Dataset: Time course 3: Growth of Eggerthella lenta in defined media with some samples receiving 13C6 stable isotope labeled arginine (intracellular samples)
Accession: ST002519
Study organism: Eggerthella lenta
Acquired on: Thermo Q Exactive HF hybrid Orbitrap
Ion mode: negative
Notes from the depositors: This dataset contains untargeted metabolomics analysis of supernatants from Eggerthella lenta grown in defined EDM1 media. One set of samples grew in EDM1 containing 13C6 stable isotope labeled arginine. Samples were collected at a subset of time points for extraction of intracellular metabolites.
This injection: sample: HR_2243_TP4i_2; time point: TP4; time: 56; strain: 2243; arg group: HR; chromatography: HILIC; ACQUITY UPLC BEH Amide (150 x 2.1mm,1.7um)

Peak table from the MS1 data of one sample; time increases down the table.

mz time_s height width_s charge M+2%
187.9104 318 2.7e4 13 - -
214.9404 318 1.9e4 14 - -
146.9070 319 1.6e4 14 - -
170.9970 321 3.6e4 6 - -
187.8147 321 3.2e4 17 - -
212.0193 321 2.4e4 19 - -
385.8452 321 2.3e4 77 - -
207.0512 321 2.0e4 38 - -
146.9413 321 1.9e4 10 - -
125.8991 321 1.8e4 22 - -
187.8512 321 1.7e4 18 - -
146.9687 321 1.5e4 11 - -
357.8264 321 1.4e4 63 - -
130.0510 322 1.7e5 14 - -
68.9958 322 1.5e5 45 - -
91.0005 322 2.4e4 4 - -
91.0004 322 2.0e4 4 - -
482.7901 322 1.8e4 52 - -
187.8533 322 1.7e4 16 - -
116.9286 324 2.0e5 5 - -
242.0156 324 1.8e4 54 - -
212.0868 324 1.4e4 13 - -
89.0245 325 2.2e5 9 - -
90.9875 325 5.5e4 10 - -
61.9792 325 4.5e4 24 - -
98.9069 325 3.8e4 131 - -
189.8099 325 1.8e4 45 - -
145.0255 325 1.6e4 5 - -
118.0510 326 1.5e5 3 - -
140.9861 326 6.0e4 9 - -
100.9047 327 1.4e4 12 - -
384.8464 328 1.8e4 66 - -
111.0200 329 1.3e5 6 - -
151.0261 330 7.7e4 4 - -
248.0801 330 2.4e4 7 - -
226.0908 330 1.9e4 5 - -
162.9400 330 1.6e4 69 - -
497.1681 331 1.6e4 5 - -
89.0245 333 2.0e5 15 - -
140.9861 333 6.5e4 6 - -
63.9926 333 1.9e4 69 - -
92.9289 333 1.4e4 11 - -
130.0510 333 1.6e5 8 - -
203.1038 335 3.4e4 65 - -
212.0163 335 1.9e4 8 - -
190.8781 335 1.5e4 10 - -
100.9051 335 1.4e4 8 - -
88.0405 336 2.7e4 105 - -
146.0460 336 2.5e4 65 - -
131.0907 336 2.3e4 80 - -
193.0700 336 1.6e4 35 - -
236.9009 337 1.9e4 43 - -
146.9690 337 1.6e4 11 - -
146.9415 337 1.6e4 14 - -
74.0248 337 1.5e4 59 - -
116.9286 337 2.0e5 10 - -
90.9881 337 5.4e4 18 - -
146.0282 337 4.3e4 26 - -
192.9109 337 2.7e4 72 - -
111.0201 338 1.5e5 27 - -
175.9813 339 2.7e4 23 - -
190.9787 340 1.6e4 8 - -
165.0751 341 1.6e4 67 - -
189.8122 342 1.5e4 12 - -
124.9840 343 4.5e4 50 - -
185.9495 343 1.6e4 20 - -
100.9050 343 1.4e4 4 - -
162.8005 343 1.4e4 40 - -
189.8534 343 1.7e4 5 - -
105.9895 344 1.4e5 26 - -
140.9862 344 6.3e4 14 - -
161.0835 344 2.1e4 42 - -
112.9645 344 1.7e4 17 - -
119.0170 345 2.1e4 71 - -
116.9286 346 1.8e5 7 - -
242.1769 346 1.7e4 7 - -
167.8890 346 1.6e4 43 - -
116.0717 347 1.4e5 54 - -
91.0069 347 3.3e4 18 - -
101.9809 347 2.6e4 56 - -
91.0078 347 2.1e4 5 - -
214.8206 347 1.4e4 32 - -
150.0560 348 1.8e4 2 - -
260.0965 348 1.5e4 7 - -
190.8790 350 1.6e4 29 - -
212.0173 352 2.2e4 30 - -
94.9809 352 1.4e5 5 - -
84.0092 352 4.1e4 71 - -
116.9286 353 1.9e5 7 - -
140.9861 354 7.3e4 14 - -
212.0634 354 1.5e4 62 - -
386.8416 355 1.1e5 110 - -
187.8575 355 4.0e4 9 - -
189.8543 355 1.7e4 9 - -
146.9698 355 1.4e4 6 - -
146.9326 356 1.4e4 45 - -
90.9875 357 5.2e4 11 - -
61.9791 357 4.6e4 28 - -
187.8128 357 3.1e4 29 - -
283.0826 358 1.6e4 4 - -
91.0081 358 1.5e4 13 - -
187.8533 359 1.5e4 11 - -
91.0194 360 5.4e4 28 - -
148.9702 360 1.7e4 29 - -
89.0245 360 1.8e5 17 - -
116.9286 360 1.7e5 5 - -
197.9632 360 4.0e4 111 - -
339.8386 361 4.2e4 97 - -
91.0004 361 1.9e4 3 - -
240.9111 363 7.1e4 102 - -
264.9475 363 2.9e4 69 - -
160.8784 363 2.1e4 13 - -
118.0510 364 1.9e5 16 - -
130.0510 364 1.4e5 17 - -
136.9098 364 8.3e4 82 - -
398.7948 364 2.8e4 42 - -
240.1622 364 2.7e4 3 - -
316.8748 364 2.6e4 40 - -
187.8710 364 1.9e4 42 - -
117.0558 364 1.6e4 14 - -
89.0245 366 1.5e5 6 - -
189.8657 366 2.0e4 7 - -
227.1039 366 1.8e4 6 - -
140.9862 368 7.8e4 7 - -
340.8360 368 5.0e4 100 - -
190.8587 368 4.1e4 79 - -
90.9888 368 2.9e4 4 - -
146.9719 368 1.6e4 7 - -
116.0717 369 1.3e5 7 - -
130.0510 369 1.1e5 5 - -
170.9970 369 1.1e5 4 - -
189.8665 370 1.7e4 8 - -
214.1464 370 4.6e4 3 - -
267.0737 371 6.9e4 5 - -
268.0772 371 6.2e4 4 - -
269.0805 371 4.5e4 4 - -
270.0839 371 2.3e4 4 - -
330.0696 371 1.9e4 4 - -
124.9840 372 7.9e4 5 - -
184.0325 372 3.3e4 3 - -
185.0357 373 2.3e4 3 - -
387.8429 373 1.9e4 10 - -
91.0201 373 5.5e4 7 - -
61.9975 374 5.1e4 8 - -
173.0043 374 3.6e4 43 - -
212.1341 374 1.8e4 16 - -
113.0086 374 1.7e4 17 - -
168.9810 374 1.7e4 46 - -
112.9646 374 1.6e4 17 - -
146.9711 374 1.4e4 6 - -
89.0245 375 1.5e5 10 - -
140.9861 375 6.8e4 8 - -
187.9103 375 3.0e4 8 - -
142.9818 375 2.0e4 18 - -
200.0234 375 1.7e4 49 - -
272.8831 375 1.4e4 37 - -
116.0717 376 1.3e5 19 - -
165.0225 376 9.3e4 71 - -
285.2036 376 5.2e4 4 - -
174.8650 376 3.1e4 39 - -
219.0776 376 1.4e4 3 - -
331.2092 376 2.5e4 3 - -
472.8343 376 1.6e4 36 - -
140.9862 379 6.8e4 24 - -
187.8574 379 5.5e4 9 - -
189.8542 379 2.4e4 7 - -
258.9160 380 9.7e4 91 - -
90.9878 380 5.2e4 20 - -
187.8509 380 2.7e4 21 - -
196.8944 380 2.3e4 52 - -
212.0187 380 2.1e4 20 - -
341.8360 380 2.0e4 36 - -
364.8727 380 1.7e4 100 - -
162.8312 380 1.6e4 10 - -
240.8556 380 1.6e4 21 - -
462.8056 380 1.4e4 36 - -
190.8804 380 1.4e4 28 - -
212.0634 380 1.4e4 17 - -
96.9697 381 7.5e4 83 - -
122.9755 381 2.9e4 36 - -
182.8967 382 7.1e4 90 - -
385.8739 382 2.8e4 43 - -
175.0013 382 1.4e4 34 - -
248.8873 382 3.3e4 53 - -
170.8842 382 3.3e4 20 - -
187.8532 382 2.3e4 10 - -
194.9058 383 1.5e4 10 - -
160.8344 384 1.8e4 6 - -
180.8997 384 2.3e5 89 - -
116.9286 384 1.8e5 10 - -
130.0510 384 1.3e5 9 - -
136.9098 384 9.8e4 25 - -
102.9569 384 5.5e4 38 - -
61.9969 384 4.5e4 10 - -
160.8788 384 3.6e4 19 - -
172.9580 384 2.3e4 34 - -
189.8660 384 2.2e4 4 - -
215.8809 384 2.2e4 21 - -
486.7668 384 2.1e4 16 - -
130.8751 384 1.7e4 35 - -
